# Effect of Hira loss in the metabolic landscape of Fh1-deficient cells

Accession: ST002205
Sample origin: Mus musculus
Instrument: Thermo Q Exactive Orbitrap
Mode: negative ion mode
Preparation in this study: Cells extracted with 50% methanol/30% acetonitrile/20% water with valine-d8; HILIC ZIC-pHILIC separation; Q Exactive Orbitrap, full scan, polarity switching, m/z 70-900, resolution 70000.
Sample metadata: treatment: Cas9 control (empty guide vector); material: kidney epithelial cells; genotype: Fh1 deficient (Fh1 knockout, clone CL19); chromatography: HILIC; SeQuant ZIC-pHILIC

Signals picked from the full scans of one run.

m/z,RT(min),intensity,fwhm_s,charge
136.034,7.61,9.8e4,5,-
199.805,7.61,9.3e4,9,-
171.020,7.61,8.7e4,12,-
139.023,7.61,8.0e4,26,-
261.056,7.61,7.1e4,9,-
136.892,7.63,6.1e5,12,-
164.072,7.63,3.8e5,55,-
176.844,7.63,3.5e5,24,-
80.965,7.63,2.7e5,12,-
178.844,7.63,2.5e5,22,-
141.020,7.63,2.4e5,64,-
135.895,7.63,2.2e5,8,-
168.837,7.63,2.1e5,24,-
197.808,7.63,1.7e5,7,-
127.026,7.63,1.6e5,6,-
355.106,7.63,1.5e5,9,-
71.013,7.63,1.3e5,6,-
167.837,7.65,9.8e5,9,-
130.088,7.65,9.0e5,174,-
171.832,7.65,5.8e5,10,-
178.841,7.65,1.8e5,20,-
239.031,7.65,1.6e5,7,-
173.829,7.65,1.6e5,7,-
195.811,7.65,1.2e5,6,-
166.061,7.65,1.1e5,10,-
224.013,7.65,9.4e4,5,-
282.252,7.65,7.5e4,12,-
135.971,7.67,2.5e5,101,-
561.203,7.67,1.2e5,12,-
152.072,7.67,1.1e5,55,-
100.041,7.67,1.1e5,65,-
213.186,7.67,9.8e4,66,-
141.067,7.67,8.3e4,66,-
449.115,7.67,7.9e4,10,-
392.161,7.69,7.0e5,14,1
203.054,7.69,3.8e5,14,-
92.786,7.69,2.1e5,15,-
420.189,7.69,1.6e5,26,-
309.100,7.69,1.2e5,19,-
224.078,7.69,1.2e5,12,-
167.054,7.69,1.0e5,12,-
503.208,7.69,8.3e4,34,-
603.249,7.69,7.8e4,15,-
241.039,7.69,7.3e4,5,-
260.998,7.71,8.4e5,27,1
324.099,7.71,2.0e5,16,-
419.204,7.71,1.8e5,24,-
175.073,7.71,1.8e5,12,-
180.841,7.71,1.8e5,26,-
363.152,7.71,1.3e5,10,-
93.009,7.71,9.0e4,49,-
71.014,7.73,1.2e5,7,-
191.057,7.73,1.0e5,19,-
145.124,7.73,1.0e5,60,-
199.134,7.73,8.9e4,67,-
95.025,7.73,8.6e4,57,-
164.083,7.73,8.4e4,16,-
163.062,7.75,2.7e5,33,-
125.899,7.75,1.7e5,10,-
99.056,7.75,1.4e5,88,-
319.071,7.75,7.0e4,26,-
116.929,7.77,3.1e5,47,-
99.022,7.77,8.4e4,28,-
280.998,7.77,7.9e4,16,-
325.095,7.79,7.6e5,16,1
211.002,7.79,4.3e5,10,-
223.134,7.79,8.9e4,72,-
625.231,7.79,7.7e4,15,-
121.041,7.79,7.5e4,52,-
116.072,7.81,5.4e5,53,-
181.029,7.81,4.9e5,19,-
78.919,7.81,2.3e5,22,-
310.115,7.81,2.3e5,22,-
317.110,7.81,1.2e5,8,-
352.182,7.81,1.2e5,26,-
211.134,7.81,9.8e4,37,-
393.082,7.81,7.3e4,10,-
244.068,7.83,7.0e5,20,-
123.057,7.83,1.5e5,66,-
300.131,7.83,1.5e5,22,-
111.045,7.83,9.3e4,68,-
355.126,7.83,7.6e4,22,-
220.793,7.84,1.5e5,67,-
148.044,7.84,1.3e5,44,-
167.054,7.84,1.2e5,16,-
205.072,7.84,9.3e4,24,-
247.041,7.84,8.2e4,21,-
381.204,7.86,2.3e5,71,-
164.039,7.86,1.8e5,13,-
346.118,7.86,1.7e5,14,-
321.087,7.86,1.5e5,27,-
364.024,7.86,1.0e5,19,-
275.093,7.86,8.1e4,47,-
261.114,7.86,7.7e4,31,-
79.957,7.86,7.3e4,14,-
398.136,7.86,7.2e4,16,-
355.173,7.88,1.7e5,12,-
351.178,7.90,6.4e5,26,-
173.093,7.90,5.5e5,14,1
335.050,7.92,3.1e5,8,-
